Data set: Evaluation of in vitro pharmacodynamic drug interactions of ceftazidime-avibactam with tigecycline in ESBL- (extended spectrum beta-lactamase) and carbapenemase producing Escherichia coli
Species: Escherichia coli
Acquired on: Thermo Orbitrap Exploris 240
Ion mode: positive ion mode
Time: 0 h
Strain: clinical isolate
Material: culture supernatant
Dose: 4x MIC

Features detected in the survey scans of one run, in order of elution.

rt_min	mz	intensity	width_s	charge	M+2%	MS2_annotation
0.01	116.0705	2.4e7	1	-	-
0.06	116.0704	2.5e7	8	-	-
0.19	122.0810	1.5e7	9	1	-
0.21	116.0704	2.4e7	8	-	-
0.30	116.0705	2.4e7	14	-	-
0.61	116.0704	2.3e7	6	-	-
0.66	122.0810	1.4e7	6	-	-
0.73	663.4526	1.9e7	9	1	11
0.73	680.4790	7.7e6	9	1	10
0.78	116.0704	2.1e7	6	-	-
0.78	296.2581	7.6e6	8	1	-	C18H34NO2+
0.81	370.2697	1.3e7	4	-	-	C19H36N3O4+
0.81	227.1752	9.1e6	6	1	-	C12H23N2O2+
0.82	271.2014	1.3e7	3	-	-	C14H27N2O3+
0.84	439.2911	1.1e8	3	1	-	C22H39N4O5+
0.84	441.3067	7.7e7	3	1	3
0.84	211.1439	2.5e7	5	1	-
0.84	514.3229	1.5e7	3	-	-	C24H44N5O7+
0.84	413.2755	1.3e7	4	-	-	C20H37N4O5+
0.84	510.3280	1.2e7	3	-	-	C25H44N5O6+
0.84	356.2176	1.2e7	6	1	-	C17H30N3O5+
0.84	427.2912	8.9e6	4	1	-	C21H39N4O5+
0.86	342.2020	3.9e7	12	1	-	C16H28N3O5+
0.86	197.1282	1.2e7	12	-	-
0.86	245.1282	8.6e6	6	1	-
0.89	100.0755	1.8e7	4	-	-
0.90	195.1126	9.4e6	17	-	-	C10H15N2O2+
0.92	275.2074	1.2e7	9	1	-
0.93	100.0755	3.5e7	5	-	-
1.01	344.2539	8.7e7	7	1	1
1.01	342.2383	7.7e7	7	1	1
1.01	685.4846	1.1e7	7	1	-
1.01	687.5008	8.3e6	7	1	11
1.03	245.1857	1.9e8	10	1	-	C12H25N2O3+
1.03	328.2226	7.4e7	8	1	2
1.03	671.4693	1.2e7	6	1	5
1.03	588.4321	8.2e6	5	1	4
1.04	100.0755	4.2e7	6	-	-
1.04	279.1699	3.0e7	10	1	1
1.07	316.2227	2.1e7	15	1	-
1.09	100.0755	4.4e7	5	-	-
1.09	122.0810	1.6e7	20	-	-
1.13	100.0755	4.3e7	10	-	-
1.18	116.0704	2.5e7	5	-	-
1.18	122.0810	1.6e7	5	-	-
1.30	116.0704	2.3e7	5	-	-
1.43	100.0755	3.1e7	10	-	-
1.52	251.1500	8.8e7	18	1	1
1.52	241.1546	1.4e7	5	1	-	C12H21N2O3+
1.53	271.2014	3.8e7	5	1	-	C14H27N2O3+
1.53	158.1174	1.3e7	4	1	-	C8H16NO2+
1.55	257.1858	5.1e7	4	1	-	C13H25N2O3+
1.55	305.1857	2.3e7	4	1	-	C17H25N2O3+
1.55	227.1389	2.0e7	4	1	-	C11H19N2O3+
1.55	291.1701	1.8e7	4	1	-	C16H23N2O3+
1.55	172.0425	1.1e7	3	-	-	C7H10NO2S+
1.55	289.1581	9.9e6	4	-	-	C13H25N2O3S+
1.57	100.0756	8.4e7	8	1	-
1.57	354.2385	1.3e7	5	1	-	C18H32N3O4+
1.58	151.1228	7.8e6	4	1	-	C9H15N2+
1.67	321.1805	2.7e7	3	1	-	C17H25N2O4+
1.67	259.1650	1.6e7	3	1	-	C12H23N2O4+
1.67	307.1650	1.2e7	4	-	-	C16H23N2O4+
1.67	344.2177	8.3e6	4	1	-
1.69	342.2020	1.9e8	4	1	-	C16H28N3O5+
1.69	255.1702	3.2e7	4	1	-	C13H23N2O3+
1.69	356.2177	3.0e7	4	1	-	C17H30N3O5+
1.69	376.1863	2.2e7	4	1	-
1.69	584.3283	1.7e7	6	-	-	C27H46N5O9+
1.69	118.0861	1.7e7	4	1	10
1.69	392.2541	1.5e7	3	1	-
1.69	277.1179	1.5e7	4	1	-
1.69	155.0814	1.4e7	5	-	-
1.69	374.1742	1.3e7	6	-	-	C16H28N3O5S+
1.69	132.1017	1.2e7	45	-	-	C6H14NO2+
1.69	386.2283	1.1e7	4	-	-
1.69	489.3067	1.0e7	4	1	-	C26H41N4O5+
1.69	261.1231	8.7e6	4	1	-	C14H16N2O3 [M+H]+
1.71	245.0953	2.8e7	4	1	-
1.71	586.3804	1.8e7	5	1	-
1.71	358.2698	1.3e7	4	1	-
1.71	181.0970	1.2e7	5	1	63	C9H13N2O2+
1.71	412.2229	7.9e6	4	1	-
1.72	489.2738	8.6e6	4	1	-
1.74	199.1076	1.3e7	8	1	-	C9H15N2O3+
1.77	441.3067	9.8e7	13	1	3	C22H41N4O5+
1.77	116.0705	2.1e7	24	-	-
1.78	385.1966	1.2e7	15	1	4
1.83	289.1543	2.9e7	8	1	1	C16H21N2O3+
1.83	88.1119	9.1e6	4	-	-
1.86	245.0952	1.8e7	6	1	4
1.94	241.1545	1.8e7	9	1	-	C12H21N2O3+
1.95	243.1337	5.8e7	10	1	1
1.95	485.2601	5.7e7	8	1	4
2.02	116.0704	2.6e7	14	-	-
2.05	86.0963	9.1e6	35	-	-	C5H12N+
2.06	227.1753	1.5e7	10	1	-	C12H23N2O2+
2.06	572.4009	1.0e7	12	1	-
2.06	594.3966	9.5e6	10	1	8
2.06	376.2227	8.9e6	10	1	3
2.08	344.2539	2.8e8	11	1	2
2.08	687.5005	4.8e7	7	1	9
2.09	116.0704	3.5e7	7	1	-
2.14	685.4848	2.8e7	12	1	-
2.19	342.2382	2.5e8	11	1	1	C17H32N3O4+
2.20	683.4688	2.4e7	7	1	-
2.25	279.1698	1.6e8	8	1	1
2.28	136.0615	2.4e7	7	1	-	C5H6N5+
2.31	231.1701	1.3e8	25	-	-	ValylIsoleucine, C11H22N2O3 [M+H]+
2.31	122.0810	1.4e7	14	-	-
2.36	116.0704	2.3e7	21	-	-
2.36	371.1808	1.3e7	22	-	-
2.36	122.0809	1.2e7	6	-	-
2.37	427.2910	1.9e7	11	1	4	C21H39N4O5+
2.44	313.1542	1.4e7	7	1	-
2.44	615.3586	1.1e7	11	1	8
2.45	245.1856	6.8e8	19	1	1
2.45	86.0963	1.9e7	26	1	-	C5H12N+
2.47	99.0915	8.5e6	5	1	-	C5H11N2+
2.50	275.1387	1.1e7	10	1	-	C15H19N2O3+
2.56	439.2910	8.2e7	24	1	3	C22H39N4O5+
2.56	413.2754	2.6e7	12	1	3	C20H37N4O5+
2.56	330.2383	1.1e7	14	1	-
2.58	122.0810	1.2e7	61	-	-
2.59	137.0455	9.4e6	4	1	-
2.68	328.2226	2.4e8	18	1	2
2.68	655.4378	1.9e7	13	1	5
2.75	116.0704	2.2e7	26	-	-
2.82	279.1699	1.8e8	10	1	1
2.84	369.1653	1.3e7	20	-	-	C17H25N2O7+
2.86	251.1499	2.5e8	38	1	-
2.90	471.2445	9.6e6	22	1	4	C21H35N4O8+
2.95	231.1701	1.6e8	38	-	-	ValylIsoleucine, C11H22N2O3 [M+H]+
2.96	491.2859	2.1e7	15	1	4	C25H39N4O6+
3.01	265.1544	1.5e8	12	1	1	C14H21N2O3+
3.01	394.2333	2.9e7	11	1	2
3.10	114.0660	2.8e7	13	-	-
3.10	104.1069	1.6e7	6	-	-	Choline, C5H14NO [M]+
3.13	231.1701	1.6e8	11	-	-	C11H23N2O3+
3.13	235.1187	3.4e7	21	-	-	C11H15N4O2+
3.18	314.2071	7.8e6	20	1	-
3.21	263.1420	6.6e7	12	1	5	C11H23N2O3S+
3.23	104.1068	4.6e7	7	-	-	Choline, C5H14NO [M]+
3.23	116.0704	2.4e7	13	-	-
3.27	269.1064	3.8e7	22	-	-	C11H17N4O2S+
3.31	104.1068	6.7e7	4	-	-	Choline, C5H14NO [M]+
3.34	104.1068	7.8e7	7	-	-	Choline, C5H14NO [M]+
3.35	116.0704	2.1e7	7	-	-
3.38	104.1069	1.6e8	7	-	-	Choline, C5H14NO [M]+
3.40	544.3698	1.2e7	25	-	-
3.41	231.1700	4.9e8	11	-	-
3.46	403.1496	8.4e6	19	1	4	C20H23N2O7+
3.48	104.1069	1.6e8	5	1	-
3.52	116.0704	2.2e7	8	-	-
3.52	132.1017	9.6e6	22	-	-	C6H14NO2+
3.54	104.1068	1.8e8	6	1	-
3.54	631.4379	8.7e6	16	1	7
3.55	316.2226	1.1e8	19	1	-
3.55	105.1102	9.0e6	12	1	-
3.57	72.0806	1.6e7	10	-	-
3.57	546.3855	1.5e7	18	1	6
3.57	199.1440	9.9e6	20	1	-	C10H19N2O2+
3.61	336.1914	2.7e7	14	1	2
3.61	237.1343	1.3e7	42	1	-
3.61	231.1760	8.0e6	17	-	-
3.63	72.0806	2.1e7	13	1	-
3.63	132.1017	1.3e7	6	-	-	C6H14NO2+
3.64	116.0704	1.9e7	10	-	-
3.66	247.1074	1.0e7	14	1	-	C13H15N2O3+
3.66	232.1672	7.6e6	25	1	-
3.68	231.1700	9.4e8	25	1	-	C11H23N2O3+
3.69	270.1921	2.6e8	12	1	1	C12H24N5O2+
3.69	235.1186	7.8e7	37	-	-	C11H15N4O2+
3.72	104.1069	3.7e7	6	-	-	Choline, C5H14NO [M]+
3.72	130.0973	1.7e7	7	1	-	C5H12N3O+
3.72	70.0650	1.1e7	15	1	-
3.74	231.1623	8.2e6	14	-	-
3.75	236.1219	8.5e6	37	1	-
3.77	132.1017	1.8e7	8	-	-	C6H14NO2+
3.86	304.1765	2.0e7	11	1	-
3.88	314.2071	3.9e7	18	1	-
3.88	132.1017	2.8e7	9	-	-	C6H14NO2+
3.91	166.0861	9.3e6	23	-	-	C9H12NO2+
3.95	122.0810	1.3e7	31	-	-
4.02	326.2070	2.0e7	38	1	-	C16H28N3O4+
4.02	510.3279	1.5e7	23	1	-
4.14	265.1543	8.2e7	16	1	1	Valylphenylalanine, C14H20N2O3 [M+H]+
4.14	360.1914	1.0e7	43	1	-
4.17	263.1422	3.3e7	13	1	6	C11H23N2O3S+
4.23	132.1017	6.5e7	21	-	-	C6H14NO2+
4.25	622.3800	1.3e7	13	1	8
4.25	70.0650	1.2e7	14	1	-
4.27	229.1543	1.8e9	23	1	-
4.27	394.2333	2.1e7	15	-	-
4.27	230.1515	1.4e7	21	1	-
4.28	132.1017	7.7e7	3	-	-	C6H14NO2+
4.28	86.0963	2.8e7	46	-	-	C5H12N+
4.31	276.1703	1.3e7	12	1	-	C15H22N3O2+
4.33	229.1469	1.4e7	23	-	-
4.33	70.0638	1.1e7	6	1	-
